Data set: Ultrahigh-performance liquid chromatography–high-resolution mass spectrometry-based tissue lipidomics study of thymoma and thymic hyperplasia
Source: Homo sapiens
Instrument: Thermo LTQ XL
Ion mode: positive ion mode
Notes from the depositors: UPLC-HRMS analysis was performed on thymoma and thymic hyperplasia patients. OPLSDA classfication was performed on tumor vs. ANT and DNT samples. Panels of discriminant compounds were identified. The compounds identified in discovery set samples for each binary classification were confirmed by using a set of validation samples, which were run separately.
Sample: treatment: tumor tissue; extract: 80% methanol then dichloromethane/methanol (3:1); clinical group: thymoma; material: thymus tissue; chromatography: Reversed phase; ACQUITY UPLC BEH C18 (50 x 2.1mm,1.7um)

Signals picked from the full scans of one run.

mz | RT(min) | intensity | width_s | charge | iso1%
584.523 | 10.89 | 2.9e4 | 25 | 1 | 34
687.573 | 10.89 | 2.1e4 | 21 | - | -
770.477 | 10.89 | 1.8e4 | 8 | - | -
797.587 | 10.91 | 9.0e4 | 19 | - | -
816.627 | 10.91 | 2.0e4 | 16 | - | -
827.661 | 10.94 | 1.2e5 | 18 | 1 | 41
827.632 | 10.94 | 1.9e4 | 34 | - | -
198.682 | 10.94 | 1.4e4 | 13 | - | -
840.659 | 10.94 | 1.4e4 | 5 | - | -
121.122 | 10.96 | 1.4e5 | 128 | - | -
771.597 | 10.96 | 4.3e4 | 21 | - | -
890.660 | 10.96 | 4.2e4 | 29 | 1 | 57
798.588 | 10.96 | 2.4e4 | 17 | - | -
192.645 | 10.96 | 1.9e4 | 19 | - | -
792.548 | 10.97 | 2.8e4 | 17 | - | -
660.590 | 10.99 | 4.2e4 | 15 | 1 | 52
826.629 | 10.99 | 4.1e4 | 33 | - | -
630.510 | 10.99 | 2.0e4 | 7 | - | -
886.534 | 10.99 | 1.5e4 | 17 | - | -
771.518 | 10.99 | 1.5e4 | 12 | - | -
770.593 | 11.00 | 1.1e5 | 20 | - | -
770.505 | 11.00 | 3.7e4 | 15 | 1 | 44
770.632 | 11.00 | 3.7e4 | 8 | 1 | 48
771.542 | 11.00 | 3.2e4 | 10 | 1 | 43
770.651 | 11.00 | 2.9e4 | 13 | 1 | 46
802.647 | 11.00 | 2.3e4 | 16 | 1 | 29
196.792 | 11.00 | 2.3e4 | 12 | - | -
770.486 | 11.00 | 2.1e4 | 11 | 1 | 53
838.555 | 11.00 | 1.6e4 | 12 | - | -
838.675 | 11.02 | 2.6e4 | 17 | 1 | 51
630.519 | 11.02 | 2.1e4 | 10 | - | -
770.672 | 11.02 | 1.5e4 | 17 | - | -
839.602 | 11.02 | 1.4e4 | 11 | - | -
778.591 | 11.03 | 1.5e4 | 12 | - | -
578.559 | 11.03 | 1.5e4 | 24 | - | -
629.524 | 11.06 | 3.7e4 | 15 | 1 | 49
629.499 | 11.06 | 1.5e4 | 5 | - | -
771.508 | 11.06 | 1.5e4 | 19 | - | -
838.595 | 11.08 | 2.9e4 | 15 | 1 | 54
196.788 | 11.08 | 1.8e4 | 4 | - | -
838.606 | 11.11 | 3.2e4 | 18 | - | -
752.585 | 11.11 | 3.0e4 | 18 | 1 | 42
752.528 | 11.11 | 2.8e4 | 15 | 1 | 47
838.662 | 11.11 | 2.6e4 | 18 | - | -
668.582 | 11.12 | 9.3e4 | 14 | 1 | 35
629.513 | 11.12 | 3.4e4 | 18 | - | -
631.468 | 11.15 | 5.0e4 | 14 | 1 | 38
478.496 | 11.15 | 3.7e4 | 13 | 1 | 28
758.568 | 11.19 | 4.1e4 | 27 | - | -
384.346 | 11.19 | 2.8e4 | 49 | - | -
610.557 | 11.19 | 2.5e4 | 16 | - | -
622.611 | 11.19 | 1.9e4 | 14 | 1 | 59
713.639 | 11.19 | 1.8e4 | 18 | 1 | 51
610.515 | 11.19 | 1.8e4 | 7 | - | -
615.494 | 11.20 | 7.0e4 | 13 | 1 | 35
733.556 | 11.20 | 5.1e4 | 17 | - | -
554.527 | 11.20 | 1.9e4 | 24 | 1 | 38
1115.047 | 11.20 | 1.8e4 | 18 | 1 | 38
613.548 | 11.20 | 1.4e4 | 16 | - | -
782.566 | 11.22 | 5.3e4 | 16 | 1 | 44
1097.015 | 11.23 | 1.7e4 | 17 | - | -
759.571 | 11.23 | 1.7e4 | 26 | - | -
137.045 | 11.23 | 1.6e4 | 20 | - | -
118.086 | 11.25 | 8.3e4 | 99 | - | -
196.790 | 11.25 | 1.5e4 | 4 | - | -
121.122 | 11.28 | 1.3e5 | 9 | - | -
875.668 | 11.28 | 5.3e4 | 18 | 1 | 28
1114.044 | 11.28 | 2.3e4 | 16 | - | -
631.611 | 11.28 | 1.4e4 | 22 | - | -
760.618 | 11.30 | 1.5e4 | 25 | - | -
429.403 | 11.31 | 3.0e4 | 22 | - | -
874.666 | 11.33 | 1.1e5 | 15 | - | -
641.509 | 11.33 | 3.1e4 | 16 | 1 | 44
610.520 | 11.33 | 1.6e4 | 14 | - | -
657.483 | 11.34 | 2.2e4 | 19 | 1 | 37
116.143 | 11.34 | 2.0e4 | 29 | - | -
436.341 | 11.34 | 1.9e4 | 27 | - | -
358.367 | 11.34 | 1.4e4 | 33 | - | -
174.160 | 11.36 | 4.9e4 | 26 | - | -
145.169 | 11.36 | 4.0e4 | 16 | - | -
274.274 | 11.36 | 2.6e4 | 20 | - | -
111.091 | 11.36 | 2.5e4 | 22 | - | -
184.073 | 11.36 | 1.6e4 | 23 | - | -
196.795 | 11.36 | 1.4e4 | 5 | - | -
115.122 | 11.38 | 2.6e4 | 18 | - | -
330.336 | 11.38 | 1.5e4 | 29 | - | -
113.107 | 11.39 | 4.3e4 | 27 | - | -
171.149 | 11.39 | 3.3e4 | 32 | - | -
636.578 | 11.39 | 1.8e4 | 14 | - | -
1123.031 | 11.39 | 1.4e4 | 15 | 1 | 71
734.604 | 11.41 | 3.9e4 | 19 | 1 | 41
1140.058 | 11.41 | 2.0e4 | 15 | 1 | 75
705.560 | 11.44 | 5.0e4 | 17 | 1 | 24
594.599 | 11.44 | 2.4e4 | 10 | - | -
118.086 | 11.46 | 7.3e4 | 20 | - | -
266.284 | 11.46 | 5.2e4 | 25 | - | -
638.559 | 11.47 | 4.7e4 | 10 | - | -
593.596 | 11.49 | 5.7e4 | 11 | - | -
788.577 | 11.50 | 8.4e4 | 7 | - | -
754.575 | 11.52 | 1.4e5 | 16 | - | -
780.590 | 11.52 | 5.3e4 | 15 | 1 | 56
756.581 | 11.52 | 1.5e4 | 10 | - | -
789.651 | 11.53 | 5.6e4 | 7 | - | -
788.546 | 11.53 | 4.7e4 | 7 | 1 | 48
196.790 | 11.57 | 2.2e4 | 5 | - | -
611.606 | 11.57 | 1.4e4 | 14 | - | -
755.578 | 11.58 | 5.1e4 | 16 | - | -
728.558 | 11.61 | 1.5e5 | 18 | - | -
567.552 | 11.61 | 6.2e4 | 17 | - | -
196.792 | 11.61 | 2.6e4 | 6 | - | -
762.683 | 11.61 | 1.5e4 | 21 | - | -
788.438 | 11.63 | 1.6e4 | 7 | - | -
762.707 | 11.63 | 1.4e4 | 11 | - | -
762.570 | 11.64 | 8.8e4 | 11 | 1 | 47
762.560 | 11.64 | 4.9e4 | 15 | 1 | 34
788.566 | 11.66 | 9.4e4 | 27 | 1 | 45
826.628 | 11.66 | 8.1e4 | 15 | 1 | 53
729.561 | 11.66 | 5.6e4 | 19 | - | -
788.697 | 11.67 | 4.2e4 | 14 | - | -
730.575 | 11.67 | 2.2e4 | 16 | - | -
190.653 | 11.67 | 1.8e4 | 19 | - | -
789.559 | 11.69 | 3.8e4 | 24 | - | -
766.611 | 11.69 | 1.6e4 | 19 | - | -
788.676 | 11.70 | 8.2e4 | 14 | - | -
762.660 | 11.70 | 3.4e4 | 7 | - | -
762.543 | 11.70 | 3.1e4 | 12 | 1 | 51
788.505 | 11.70 | 2.5e4 | 17 | - | -
789.728 | 11.70 | 1.4e4 | 17 | - | -
762.670 | 11.72 | 3.0e4 | 20 | 1 | 45
762.638 | 11.73 | 8.3e4 | 14 | 1 | 15
788.537 | 11.73 | 4.7e4 | 18 | - | -
763.640 | 11.73 | 3.9e4 | 14 | - | -
198.685 | 11.73 | 1.8e4 | 18 | - | -
814.603 | 11.75 | 3.6e4 | 37 | 1 | 49
815.668 | 11.75 | 1.9e4 | 11 | - | -
788.290 | 11.75 | 1.7e4 | 28 | 1 | 57
814.558 | 11.75 | 1.6e4 | 11 | - | -
766.572 | 11.75 | 1.4e4 | 16 | 1 | 53
788.509 | 11.78 | 4.3e4 | 18 | - | -
196.790 | 11.78 | 3.0e4 | 5 | - | -
788.764 | 11.78 | 3.0e4 | 18 | 1 | 58
788.777 | 11.78 | 2.9e4 | 25 | 1 | 61
788.461 | 11.78 | 2.5e4 | 21 | - | -
761.643 | 11.78 | 2.4e4 | 16 | - | -
788.374 | 11.78 | 1.7e4 | 27 | 2 | 90
788.937 | 11.78 | 1.7e4 | 15 | 1 | 55
789.586 | 11.79 | 9.8e4 | 11 | 1 | 24
788.744 | 11.79 | 5.0e4 | 19 | 1 | 53
788.488 | 11.79 | 4.3e4 | 16 | - | -
762.568 | 11.79 | 3.6e4 | 5 | - | -
788.479 | 11.79 | 3.1e4 | 14 | 3 | 82
799.589 | 11.79 | 2.6e4 | 18 | - | -
273.493 | 11.79 | 2.5e4 | 18 | - | -
198.682 | 11.79 | 2.3e4 | 29 | - | -
789.732 | 11.79 | 1.9e4 | 23 | - | -
788.890 | 11.79 | 1.8e4 | 7 | - | -
794.723 | 11.79 | 1.7e4 | 27 | - | -
788.664 | 11.81 | 1.1e5 | 19 | - | -
817.637 | 11.81 | 7.2e4 | 40 | - | -
788.366 | 11.81 | 2.1e4 | 12 | 2 | 89
788.907 | 11.81 | 1.9e4 | 11 | 1 | 69
788.335 | 11.81 | 1.7e4 | 7 | 2 | 120
788.547 | 11.82 | 9.0e4 | 13 | 1 | 50
788.698 | 11.82 | 8.2e4 | 7 | 1 | 54
788.525 | 11.82 | 6.6e4 | 23 | - | -
789.687 | 11.82 | 4.9e4 | 24 | - | -
822.595 | 11.82 | 3.3e4 | 19 | - | -
788.427 | 11.82 | 3.1e4 | 22 | 3 | 110
798.604 | 11.82 | 2.4e4 | 9 | - | -
789.429 | 11.82 | 1.7e4 | 17 | 3 | 96
788.329 | 11.82 | 1.6e4 | 23 | 2 | 128
788.896 | 11.82 | 1.6e4 | 28 | - | -
788.715 | 11.84 | 5.4e4 | 16 | 1 | 51
788.753 | 11.84 | 3.9e4 | 17 | 1 | 41
788.472 | 11.84 | 3.5e4 | 18 | 3 | 72
789.510 | 11.84 | 2.2e4 | 21 | 1 | 30
790.572 | 11.84 | 2.0e4 | 14 | - | -
788.881 | 11.84 | 2.0e4 | 9 | - | -
788.354 | 11.84 | 2.0e4 | 29 | 2 | 93
790.645 | 11.85 | 4.4e4 | 19 | - | -
814.664 | 11.85 | 4.1e4 | 21 | - | -
822.632 | 11.85 | 3.3e4 | 20 | 1 | 61
196.793 | 11.85 | 3.2e4 | 13 | - | -
789.740 | 11.85 | 2.3e4 | 14 | - | -
197.407 | 11.85 | 2.2e4 | 34 | - | -
789.496 | 11.85 | 2.1e4 | 15 | - | -
197.156 | 11.87 | 4.6e4 | 35 | 2 | 15
789.672 | 11.87 | 4.1e4 | 34 | 1 | 28
823.598 | 11.87 | 2.1e4 | 15 | - | -
197.281 | 11.87 | 1.9e4 | 30 | - | -
789.092 | 11.87 | 1.5e4 | 18 | - | -
814.687 | 11.87 | 1.5e4 | 26 | - | -
789.017 | 11.87 | 1.5e4 | 20 | 3 | 76
788.915 | 11.87 | 1.4e4 | 29 | 2 | 71
788.256 | 11.87 | 1.4e4 | 11 | - | -
824.652 | 11.88 | 1.1e5 | 33 | 1 | 48
839.631 | 11.88 | 5.5e4 | 19 | 1 | 20
283.741 | 11.88 | 2.7e4 | 35 | - | -
788.416 | 11.88 | 2.2e4 | 34 | 2 | 62
788.941 | 11.88 | 1.9e4 | 22 | 2 | 87
